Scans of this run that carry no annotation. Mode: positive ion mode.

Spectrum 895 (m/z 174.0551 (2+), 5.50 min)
"m/z","Int."
"128.0496","0.17"
"132.0447","0.07"
"146.0601","1.00"
"156.1020","0.05"

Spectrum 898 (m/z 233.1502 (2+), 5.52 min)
"m/z","Int."
"56.0503","0.19"
"57.0346","0.04"
"69.0707","0.04"
"74.0608","1.00"
"84.0453","0.03"
"86.0971","0.51"
"132.1021","0.37"
"148.1115","0.03"
"187.1443","0.35"
"215.1395","0.13"
"233.1494","0.43"

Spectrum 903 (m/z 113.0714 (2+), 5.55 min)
"m/z","Int."
"68.0503","0.11"
"95.0610","1.00"
"113.0713","0.68"

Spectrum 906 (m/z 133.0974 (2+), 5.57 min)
"m/z","Int."
"55.0552","1.00"
"64.4130","0.32"
"72.0817","0.40"
"73.0403","0.33"
"73.0658","0.94"
"75.6160","0.28"
"78.9386","0.28"
"78.9731","0.32"
"79.0056","0.29"
"79.0971","0.30"
"82.6543","0.25"
"86.3590","0.33"
"90.0921","0.28"
"98.0609","0.35"

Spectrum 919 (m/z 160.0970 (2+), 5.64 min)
"m/z","Int."
"70.0658","0.12"
"84.0450","0.04"
"85.0530","0.04"
"86.0607","0.29"
"86.0969","0.04"
"87.0685","0.05"
"96.0813","0.11"
"98.0605","0.19"
"100.0760","0.15"
"114.0917","1.00"
"114.1278","0.06"
"130.0865","0.23"
"142.0863","0.22"
"160.0971","0.74"

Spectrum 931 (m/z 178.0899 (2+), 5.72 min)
"m/z","Int."
"60.0453","0.07"
"61.0115","0.06"
"74.0609","0.10"
"84.0815","0.07"
"98.0606","0.09"
"100.0763","0.07"
"102.0554","0.07"
"130.0864","0.15"
"132.0843","0.09"
"133.0318","0.37"
"136.0970","0.18"
"142.0859","0.06"
"160.0969","1.00"
"178.0892","0.25"

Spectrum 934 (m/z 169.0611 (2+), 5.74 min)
"m/z","Int."
"78.0346","0.08"
"128.0497","0.08"
"146.0602","0.09"
"151.0395","0.04"
"151.0588","0.08"
"152.0343","1.00"

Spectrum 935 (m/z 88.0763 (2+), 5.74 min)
"m/z","Int."
"64.4105","0.03"
"70.0659","1.00"
"71.0499","0.11"
"77.8928","0.03"
"88.0764","0.73"

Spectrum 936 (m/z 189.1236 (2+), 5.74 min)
"m/z","Int."
"55.0551","0.11"
"72.0816","1.00"
"86.0971","0.21"
"118.0864","0.04"
"171.0848","0.16"
"189.1237","0.08"

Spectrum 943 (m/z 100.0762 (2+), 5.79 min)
"m/z","Int."
"55.0187","0.03"
"55.0552","0.04"
"56.0503","0.13"
"72.0816","0.01"
"77.8141","0.01"
"77.8403","0.01"
"77.8451","0.01"
"77.9362","0.01"
"82.0659","0.05"
"83.0862","0.03"
"84.9924","0.01"
"96.2182","0.01"
"100.0762","1.00"
"113.9868","0.01"

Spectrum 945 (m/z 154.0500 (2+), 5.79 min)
"m/z","Int."
"65.0395","0.01"
"67.0425","0.01"
"78.0345","0.01"
"80.0502","0.02"
"82.0657","0.01"
"96.0448","0.01"
"108.0448","0.06"
"110.0605","0.05"
"113.0348","0.01"
"126.0552","0.08"
"136.0393","0.01"
"136.0760","0.01"
"140.0343","0.01"
"154.0500","1.00"

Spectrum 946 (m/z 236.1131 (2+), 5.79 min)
"m/z","Int."
"58.0662","0.09"
"60.0453","0.14"
"84.0451","0.28"
"86.0971","1.00"
"87.1003","0.56"
"96.0446","0.15"
"98.0607","0.10"
"121.0292","0.08"
"126.0552","0.75"
"138.0549","0.37"
"144.0657","0.36"
"168.0659","0.10"
"186.0760","0.51"
"204.0868","0.50"

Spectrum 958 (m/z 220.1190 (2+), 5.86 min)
"m/z","Int."
"90.0557","0.01"
"119.0357","0.04"
"121.0511","0.02"
"136.0617","0.02"
"137.0457","0.01"
"148.0618","0.22"
"174.1134","0.01"
"184.0971","0.02"
"202.1082","0.03"
"220.1192","1.00"

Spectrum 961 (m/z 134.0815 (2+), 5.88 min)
"m/z","Int."
"56.0504","0.17"
"57.0344","0.06"
"60.0452","0.14"
"74.0607","0.42"
"75.0448","0.06"
"75.1532","0.05"
"77.9381","0.05"
"78.3632","0.05"
"78.3897","0.05"
"81.8877","0.06"
"85.6501","0.05"
"92.0712","0.52"
"116.0710","1.00"
"134.0813","0.06"

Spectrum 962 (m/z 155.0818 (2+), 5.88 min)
"m/z","Int."
"68.0503","0.04"
"95.0610","0.76"
"109.0484","0.04"
"109.0766","0.10"
"111.0638","0.03"
"127.0587","0.06"
"137.0710","1.00"
"155.0815","0.60"

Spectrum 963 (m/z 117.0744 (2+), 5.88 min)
"m/z","Int."
"55.0187","0.11"
"56.0221","0.12"
"56.0585","0.04"
"57.0347","0.01"
"57.0536","0.01"
"70.0661","0.05"
"71.0693","0.13"
"88.9391","0.01"
"88.9465","0.01"
"99.0639","0.32"
"100.0399","0.01"
"107.8787","0.02"
"117.0746","1.00"
"121.7848","0.01"

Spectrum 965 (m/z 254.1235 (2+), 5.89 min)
"m/z","Int."
"57.0344","0.16"
"93.0551","0.12"
"103.0396","0.13"
"117.0551","0.12"
"127.0391","0.15"
"134.0601","0.14"
"145.0496","0.26"
"146.0601","0.35"
"162.0549","0.13"
"163.0628","0.53"
"176.0704","0.24"
"201.0757","0.35"
"219.0863","1.00"
"236.0915","0.11"

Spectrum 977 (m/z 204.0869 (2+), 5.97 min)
"m/z","Int."
"60.0452","0.21"
"70.0659","0.09"
"84.0451","0.36"
"96.0449","0.26"
"97.0291","0.14"
"98.0606","0.15"
"126.0552","0.87"
"138.0552","0.51"
"144.0656","1.00"
"158.1179","0.19"
"168.0653","0.30"
"186.0765","0.42"
"186.1128","0.31"
"204.0869","0.23"

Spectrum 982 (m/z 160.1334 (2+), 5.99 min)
"m/z","Int."
"56.0504","0.05"
"58.0660","0.05"
"60.0816","0.06"
"100.0762","1.00"
"114.0917","0.08"
"160.1332","0.42"

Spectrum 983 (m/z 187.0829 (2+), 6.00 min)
"m/z","Int."
"99.0561","0.13"
"115.0505","1.00"
"141.0548","0.05"
"144.0768","0.51"
"169.0495","0.05"
"170.0566","0.15"

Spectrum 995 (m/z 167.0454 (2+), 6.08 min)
"m/z","Int."
"57.0344","0.10"
"75.0448","0.07"
"78.0346","0.07"
"93.0553","0.06"
"94.0293","0.19"
"104.0136","0.10"
"110.0355","0.09"
"122.0235","0.04"
"140.0343","0.57"
"167.0444","1.00"

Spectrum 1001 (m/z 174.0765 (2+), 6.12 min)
"m/z","Int."
"55.0189","0.14"
"73.0291","0.10"
"74.0608","0.45"
"87.0448","0.05"
"96.0450","0.05"
"101.0241","0.19"
"110.0605","0.06"
"114.0553","0.42"
"128.0710","0.60"
"138.0552","0.20"
"146.0606","0.13"
"156.0656","1.00"
"156.1020","0.37"
"174.0760","0.38"

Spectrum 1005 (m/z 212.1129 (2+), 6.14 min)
"m/z","Int."
"58.0660","0.42"
"72.0815","0.35"
"85.0291","0.63"
"88.0764","0.13"
"90.0921","0.25"
"103.0394","1.00"
"109.0764","0.26"
"117.0549","0.13"
"123.0113","0.29"
"124.0872","0.24"
"166.0995","0.17"
"170.0923","0.22"
"184.0968","0.11"
"195.0865","0.19"

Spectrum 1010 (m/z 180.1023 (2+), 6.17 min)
"m/z","Int."
"112.0396","0.04"
"119.0735","0.13"
"134.0966","1.00"
"152.0707","0.05"
"180.1021","0.62"

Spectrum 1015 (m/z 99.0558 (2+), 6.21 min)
"m/z","Int."
"81.0455","1.00"
"99.0558","0.08"

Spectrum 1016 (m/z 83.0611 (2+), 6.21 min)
"m/z","Int."
"54.1274","0.11"
"55.0551","0.13"
"77.6434","0.09"
"77.6685","0.14"
"77.8120","0.08"
"81.0918","0.08"
"81.1973","0.09"
"81.2485","0.09"
"81.2538","0.09"
"83.0609","1.00"
"84.8889","0.12"
"88.9920","0.09"
"93.1649","0.09"
"93.1712","0.08"

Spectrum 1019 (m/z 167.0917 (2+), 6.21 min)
"m/z","Int."
"56.0503","0.03"
"57.0344","0.19"
"66.0346","0.05"
"75.0449","0.16"
"78.0346","0.14"
"93.0552","0.12"
"94.0294","0.29"
"104.0136","0.21"
"122.0241","0.08"
"140.0343","1.00"

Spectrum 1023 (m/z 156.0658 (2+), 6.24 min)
"m/z","Int."
"55.0188","0.04"
"65.0394","0.17"
"82.0658","0.05"
"96.0448","0.07"
"109.0527","0.13"
"110.0605","0.21"
"110.0715","0.04"
"114.0554","0.05"
"115.0507","0.06"
"128.0711","0.03"
"138.0551","1.00"
"156.0656","0.54"

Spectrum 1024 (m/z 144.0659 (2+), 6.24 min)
"m/z","Int."
"70.0659","0.32"
"78.5697","0.03"
"85.0291","0.08"
"85.8717","0.03"
"98.0605","0.82"
"115.0506","1.00"
"126.0551","0.04"
"144.0657","0.51"

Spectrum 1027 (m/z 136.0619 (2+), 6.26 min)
"m/z","Int."
"91.0548","0.01"
"92.0249","0.01"
"94.0406","0.02"
"109.0512","0.01"
"119.0356","0.09"
"136.0620","1.00"

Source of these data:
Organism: Homo sapiens
MS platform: Thermo Q Exactive HF hybrid Orbitrap
Study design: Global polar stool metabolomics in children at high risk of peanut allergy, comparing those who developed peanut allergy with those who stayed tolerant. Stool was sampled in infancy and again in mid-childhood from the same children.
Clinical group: peanut allergic
Material: feces
Sample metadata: chromatography: HILIC; SeQuant ZIC-pHILIC (150 x 2.1 mm,5um); allergic infant: Allergic 8 yrs
Data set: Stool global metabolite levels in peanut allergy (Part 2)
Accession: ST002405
